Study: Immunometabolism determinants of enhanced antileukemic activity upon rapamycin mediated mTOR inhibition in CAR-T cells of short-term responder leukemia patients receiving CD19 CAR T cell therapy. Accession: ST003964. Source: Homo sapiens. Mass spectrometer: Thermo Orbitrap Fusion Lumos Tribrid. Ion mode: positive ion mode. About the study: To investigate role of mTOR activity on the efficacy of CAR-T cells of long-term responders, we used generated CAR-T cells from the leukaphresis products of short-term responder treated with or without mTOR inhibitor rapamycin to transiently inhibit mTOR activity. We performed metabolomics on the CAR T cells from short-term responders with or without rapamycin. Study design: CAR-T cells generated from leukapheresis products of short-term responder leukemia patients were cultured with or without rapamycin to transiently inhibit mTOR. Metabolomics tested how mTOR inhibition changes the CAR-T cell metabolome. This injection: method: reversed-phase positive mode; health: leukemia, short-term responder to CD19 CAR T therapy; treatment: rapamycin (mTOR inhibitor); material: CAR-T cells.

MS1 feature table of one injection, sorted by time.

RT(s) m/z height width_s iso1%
259 143.9590 3.3e5 132 -
263 137.1325 7.2e5 10 -
265 125.9862 8.6e5 5 -
265 107.9504 4.5e5 19 -
266 137.9869 4.5e5 8 -
268 128.0192 5.9e5 7 -
270 107.9504 4.3e5 5 -
272 107.9504 4.6e5 3 -
273 136.9532 4.2e5 14 -
273 128.0192 5.2e5 4 -
275 137.1325 7.0e5 12 -
275 102.9702 6.4e5 10 -
275 123.0804 5.8e5 130 -
275 139.0754 3.0e5 227 -
276 163.9403 1.8e6 26 -
279 143.9590 3.5e5 15 -
279 128.0192 5.4e5 16 -
280 125.9862 9.2e5 18 -
280 110.0087 3.8e5 24 -
281 102.9702 6.6e5 11 -
282 137.1325 7.1e5 7 -
282 140.9821 3.1e5 12 -
284 173.0785 3.2e5 34 -
285 136.9532 4.8e5 21 -
288 113.9637 1.5e6 14 -
288 107.9504 5.0e5 8 -
292 102.9702 6.5e5 8 -
292 140.9820 2.9e5 3 -
294 137.1324 7.4e5 3 -
294 128.0192 5.5e5 3 -
295 143.9590 3.4e5 12 -
296 125.9862 8.7e5 18 -
296 121.0840 5.5e5 3 -
297 107.9504 5.1e5 10 -
298 137.1325 7.4e5 6 -
298 128.0192 5.2e5 12 -
298 137.9869 4.7e5 62 -
298 118.9426 1.7e6 64 -
298 115.9700 2.9e5 21 -
300 136.9531 4.7e5 7 -
300 204.9279 3.1e5 120 -
303 102.9702 7.3e5 19 -
303 110.0087 3.4e5 7 -
303 118.0862 1.5e6 26 -
303 140.9820 3.3e5 4 -
304 113.9637 1.4e6 10 -
304 217.1049 2.9e5 152 -
305 132.0524 8.7e5 3 -
305 118.0863 1.3e6 7 -
306 227.2191 3.0e5 57 -
307 118.9427 1.6e6 7 -
307 104.0575 1.6e6 4 -
307 143.9590 4.1e5 15 -
308 113.9637 1.5e6 14 -
309 140.9821 3.5e5 29 -
309 145.9297 3.0e5 45 -
310 122.0679 4.7e5 3 -
311 128.9507 6.3e5 15 -
312 121.0787 1.6e6 5 -
313 122.0898 5.1e5 9 -
313 151.0965 3.6e5 482 -
313 167.0782 1.7e6 7 -
313 118.0605 2.9e5 8 -
314 121.0788 1.8e6 10 -
314 267.0144 5.8e5 13 -
314 120.0764 1.5e6 8 -
314 211.0535 9.2e5 8 -
314 183.0847 6.2e5 8 -
314 543.1708 5.2e5 7 -
314 211.0795 5.1e5 10 -
314 575.1520 2.9e5 9 -
315 122.0810 1.2e6 9 -
315 387.0910 6.0e5 8 -
315 149.0790 5.9e5 8 -
315 205.0455 5.5e5 8 -
315 137.0790 3.7e5 6 -
315 227.0223 3.5e5 11 -
315 167.3867 3.5e5 8 -
315 395.0991 3.4e5 6 -
315 122.0680 9.3e5 6 -
315 552.1658 8.4e5 6 54
315 537.2011 6.9e5 7 -
315 251.0420 6.0e5 11 -
315 169.4348 5.0e5 6 -
315 164.7926 4.8e5 6 -
315 432.0888 4.1e5 7 -
316 128.0192 5.6e5 13 -
316 355.1539 3.9e5 7 -
316 235.1694 3.4e5 55 -
316 138.0914 3.0e5 208 -
316 155.1068 2.9e5 7 -
317 119.0685 1.6e6 9 -
317 265.0381 4.8e5 12 -
317 574.1474 4.7e5 9 -
317 166.7927 3.4e5 10 -
317 312.0118 3.0e5 11 -
318 375.0954 4.7e5 256 -
318 283.0305 3.3e5 3 -
320 374.0986 1.7e6 286 -
320 245.2296 9.7e5 236 -
320 373.0806 7.5e5 167 -
320 300.0618 4.1e5 5 -
320 101.0961 3.4e5 74 -
320 118.9427 1.6e6 8 -
322 118.9426 1.8e6 3 -
322 125.9862 8.4e5 5 -
324 128.9507 6.7e5 2 -
324 102.9703 7.3e5 11 -
324 110.0087 4.2e5 25 -
325 129.1274 3.2e5 72 -
326 153.1274 1.3e6 268 -
326 137.1325 8.1e5 28 -
326 107.9504 5.5e5 8 -
326 149.0449 4.0e5 192 -
326 122.0874 1.2e6 4 -
328 126.9505 4.1e5 91 -
328 125.9862 8.7e5 6 -
329 118.0862 1.6e6 23 -
331 113.9637 1.4e6 33 -
333 128.0192 4.9e5 6 -
335 102.9703 7.4e5 10 -
335 137.1324 7.4e5 3 -
337 125.9862 8.3e5 6 -
337 110.0087 3.3e5 7 -
339 128.0192 4.8e5 4 -
340 140.9820 2.9e5 4 -
341 153.1274 1.2e6 24 -
342 128.0192 5.1e5 4 -
343 137.1325 7.3e5 6 -
343 115.9700 2.9e5 4 -
343 126.9505 3.8e5 7 -
344 110.0087 3.3e5 14 -
345 125.9862 8.4e5 9 -
347 121.0841 8.8e5 9 -
348 137.1325 7.4e5 7 -
348 136.9532 5.4e5 52 -
349 102.9702 6.9e5 3 -
349 126.9505 4.2e5 9 -
351 118.0862 1.6e6 15 -
353 137.9869 4.1e5 13 -
354 125.9862 9.0e5 21 -
354 143.9590 3.6e5 12 -
354 137.1325 7.9e5 4 -
355 107.9504 5.4e5 6 -
355 115.9700 2.9e5 15 -
356 128.0192 4.7e5 6 -
356 102.9703 7.6e5 12 -
357 140.9821 3.1e5 8 16
359 107.9504 5.9e5 11 -
361 113.9637 1.3e6 4 -
361 137.1325 8.3e5 6 -
362 358.0675 3.3e5 265 -
362 140.9820 3.1e5 6 -
366 121.0841 4.9e5 21 -
366 329.1424 2.9e5 12 20
366 115.9699 2.8e5 2 -
367 137.1325 7.8e5 13 -
367 389.1117 6.4e5 440 -
367 167.0554 2.9e5 169 -
368 107.9504 5.5e5 9 -
369 102.9702 8.0e5 8 -
370 125.9862 9.0e5 2 -
370 128.0192 4.8e5 11 -
373 129.1274 3.2e5 46 -
374 102.9702 7.8e5 5 -
375 128.0192 4.4e5 7 -
375 140.9821 3.3e5 12 -
376 137.1325 7.4e5 8 -
377 107.9504 5.5e5 2 -
377 125.9862 8.5e5 9 -
380 140.9820 3.2e5 5 -
382 107.9504 6.1e5 22 -
383 102.9703 8.5e5 18 -
384 113.9637 1.3e6 47 -
384 128.0192 4.8e5 5 -
384 126.9505 4.5e5 62 -
384 146.9375 4.0e5 149 -
384 115.9700 2.8e5 4 -
385 110.0087 3.2e5 43 -
385 100.0757 3.0e5 16 -
386 140.9820 3.1e5 6 -
386 137.1325 7.8e5 8 -
388 115.9700 3.0e5 4 -
391 125.9862 8.7e5 13 -
391 128.0192 4.8e5 10 -
393 101.0961 3.2e5 20 -
395 125.9862 8.9e5 5 -
395 136.9532 6.1e5 52 -
395 140.9820 2.9e5 4 -
398 123.0804 4.4e5 18 -
401 137.1325 7.8e5 9 -
401 115.9700 3.0e5 17 -
402 143.9590 3.6e5 46 -
402 128.0193 4.8e5 8 -
402 144.0655 4.3e5 12 -
403 137.1324 7.3e5 3 -
404 125.9862 8.4e5 17 -
405 107.9504 6.2e5 8 -
405 102.9703 8.3e5 8 -
405 110.0087 3.0e5 7 -
406 140.9821 2.9e5 10 -
408 213.9227 7.3e5 152 -
408 153.9559 3.8e5 157 -
409 113.9637 1.2e6 6 -
410 123.0804 4.0e5 4 -
410 164.9481 3.9e5 208 -
410 128.0192 4.7e5 9 -
411 137.1324 7.8e5 12 -
412 115.9700 3.0e5 7 -
415 113.9636 1.1e6 2 -
417 281.0509 6.8e5 260 -
417 110.0087 3.2e5 50 -
417 357.0671 1.5e6 277 -
417 224.0634 7.8e5 218 -
417 225.0431 6.2e5 210 -
418 137.1325 7.8e5 2 -
418 118.0862 1.6e6 61 -
418 107.9504 6.5e5 31 -
418 128.0192 4.6e5 10 -
418 117.9347 3.3e5 146 -
420 125.9862 8.7e5 32 -
420 115.9700 3.6e5 7 -
420 161.9696 3.0e5 292 -
423 137.1325 8.6e5 6 -
425 194.9435 4.3e5 164 -
425 115.9700 3.1e5 10 -
426 136.9532 6.0e5 61 -
426 123.0804 4.7e5 39 -
430 299.0795 4.2e5 250 -
432 153.1274 1.3e6 143 -
432 144.9611 1.1e6 160 -
432 137.1325 7.6e5 10 -
432 225.0607 6.5e5 213 -
432 298.0828 5.7e5 162 -
435 102.9703 8.8e5 17 -
435 128.0192 4.4e5 6 -
436 115.9700 3.0e5 10 -
439 299.0619 1.3e6 277 -
441 312.1354 4.9e5 28 19
441 102.9703 7.9e5 8 -
441 128.0192 4.7e5 6 -
441 181.9509 3.2e5 148 -
442 118.0862 1.6e6 90 -
442 204.9279 3.8e5 177 -
444 137.1325 7.5e5 13 -
444 143.9590 3.6e5 77 -
444 117.9347 3.0e5 28 -
447 115.9700 3.8e5 9 -
447 128.0192 4.5e5 6 -
448 330.1458 1.0e6 32 -
448 102.9703 7.9e5 7 -
449 125.9862 8.3e5 7 -
450 107.9504 5.2e5 4 -
452 101.0961 3.0e5 7 -
452 140.9820 3.1e5 7 18
454 137.1325 7.7e5 6 -
454 129.1274 2.9e5 76 -
455 125.9862 8.0e5 4 -
456 115.9700 3.0e5 29 -
457 107.9504 4.5e5 19 -
458 143.9968 2.9e5 195 -
459 125.9862 8.2e5 11 -
459 126.9505 3.8e5 20 -
460 113.9637 1.4e6 50 -
460 128.0192 5.1e5 4 -
460 137.9869 4.9e5 30 -
462 137.1325 7.5e5 8 -
465 123.0804 4.3e5 21 -
465 132.0036 3.1e5 21 -
466 102.9702 5.1e5 4 -
467 152.0473 6.1e5 304 -
468 140.9821 3.9e5 14 -
469 125.9862 9.0e5 4 -
469 137.1325 6.7e5 4 -
469 128.0192 5.2e5 9 -
471 130.0079 3.3e5 27 -
471 137.1325 6.5e5 6 -
472 125.9862 8.9e5 13 -
472 110.0087 4.2e5 43 -
472 122.0192 3.6e5 22 -
473 123.0804 4.5e5 7 -
473 137.9869 6.2e5 14 -
474 132.0036 4.7e5 7 -
474 130.0079 3.5e5 3 -
476 118.9426 5.6e5 4 -
478 137.1324 6.0e5 2 -
478 128.0192 5.7e5 9 -
479 137.1325 6.2e5 7 -
481 130.0079 4.3e5 7 -
481 122.0192 3.5e5 6 -
482 128.0192 4.9e5 11 -
482 139.9633 2.8e5 33 -
483 132.0036 5.3e5 11 -
484 123.0804 5.6e5 7 -
485 137.9869 6.9e5 10 -
486 123.0804 7.5e5 3 -
487 140.9821 4.9e5 20 -
488 120.0236 3.1e5 9 -
489 135.9454 4.0e5 13 -
489 125.9862 8.3e5 7 -
491 123.0804 1.1e6 4 -
491 140.9821 5.4e5 17 -
492 130.0079 4.6e5 12 -
493 128.0192 3.9e5 4 -
493 120.0236 3.4e5 8 -
494 137.1325 5.2e5 7 -
494 182.9852 1.3e6 77 -
495 122.0192 4.1e5 4 -
496 128.0192 3.7e5 4 -
497 217.9596 4.7e5 86 -
498 137.1325 5.1e5 4 -
498 150.0142 4.7e5 81 -
498 122.0192 4.1e5 5 -
499 151.0353 3.6e5 76 -
499 123.0804 8.2e5 20 -
500 128.9508 1.1e6 46 3
500 137.9870 7.7e5 61 -
500 130.9664 6.6e5 37 -
501 125.9862 8.3e5 12 -
501 138.9860 6.7e5 91 -
501 137.1325 4.8e5 4 -
502 141.9787 5.3e5 93 -
502 128.9508 9.9e5 8 3
502 132.0036 6.2e5 18 -
502 130.0079 4.7e5 5 -
502 120.0236 3.3e5 22 -
502 128.0192 3.3e5 6 -
505 122.0964 4.2e5 20 -
505 125.9862 8.1e5 10 -
506 137.1325 4.5e5 6 -
507 167.9771 1.2e6 85 -
507 130.0079 4.4e5 3 -
508 122.0964 4.8e5 3 -
509 178.1227 9.7e5 33 15
509 132.0036 6.2e5 10 -
511 130.0079 4.9e5 6 -
512 128.9508 9.9e5 43 -
512 140.9821 4.9e5 12 -
512 137.1325 4.3e5 5 -
515 990.3484 3.0e5 6 62
515 158.0029 9.9e5 54 -
515 125.9862 7.7e5 6 -
515 156.9660 4.3e5 121 -
516 132.0036 5.8e5 25 -
520 116.9662 4.4e5 5 -
520 125.9862 7.5e5 5 -
520 123.0804 4.8e5 12 -
522 434.1227 4.3e5 6 19
522 122.0193 3.4e5 11 -
524 118.0862 1.5e6 19 -
524 194.1176 1.0e6 49 -
525 125.9862 7.8e5 9 -
525 140.9821 4.2e5 6 -
527 137.1325 3.8e5 9 -
528 191.1631 5.0e5 5 8
530 130.9664 6.1e5 21 -
531 329.1425 6.3e5 5 15
532 118.0862 1.5e6 37 -
532 140.9820 4.2e5 5 -
532 120.0236 2.8e5 11 -
532 130.0079 4.5e5 14 -
533 144.9822 1.4e6 15 -
533 123.0804 4.3e5 5 -
533 220.1181 7.9e5 4 9
533 125.9862 7.8e5 4 -
535 123.0997 7.0e5 16 6
538 158.0029 9.5e5 20 -
538 125.9862 7.5e5 3 -
538 140.9820 3.7e5 6 -
538 222.1490 8.0e5 7 16
539 124.0869 3.2e5 12 -
539 145.0353 1.0e6 49 -
539 247.1666 1.0e6 10 14
539 138.0914 9.3e5 15 -
539 125.9862 7.5e5 4 -
539 130.0079 4.2e5 9 -
540 132.0036 4.8e5 6 -
540 123.0804 4.3e5 23 -
542 140.9821 3.6e5 7 -
542 191.1631 2.9e5 4 -
543 137.1325 3.7e5 19 -
543 123.0403 3.3e5 17 -
543 167.0128 3.2e5 45 -
544 158.0029 9.3e5 6 -
544 138.9860 4.6e5 5 -
544 135.0746 3.2e5 2 -
547 256.0391 1.1e6 9 -
547 137.0463 7.1e5 2 -
547 188.0300 7.4e5 7 -
547 395.1553 5.7e5 4 -
547 238.0763 5.4e5 8 -
547 261.0180 4.1e5 8 -
547 215.0602 3.7e5 8 -
547 494.1848 3.6e5 5 -
547 146.0601 3.5e5 5 -
547 326.1294 2.9e5 5 -
547 233.0233 2.9e5 8 -
548 252.0023 1.7e6 9 -
548 248.0978 1.3e6 4 -
548 357.0714 1.0e6 5 -
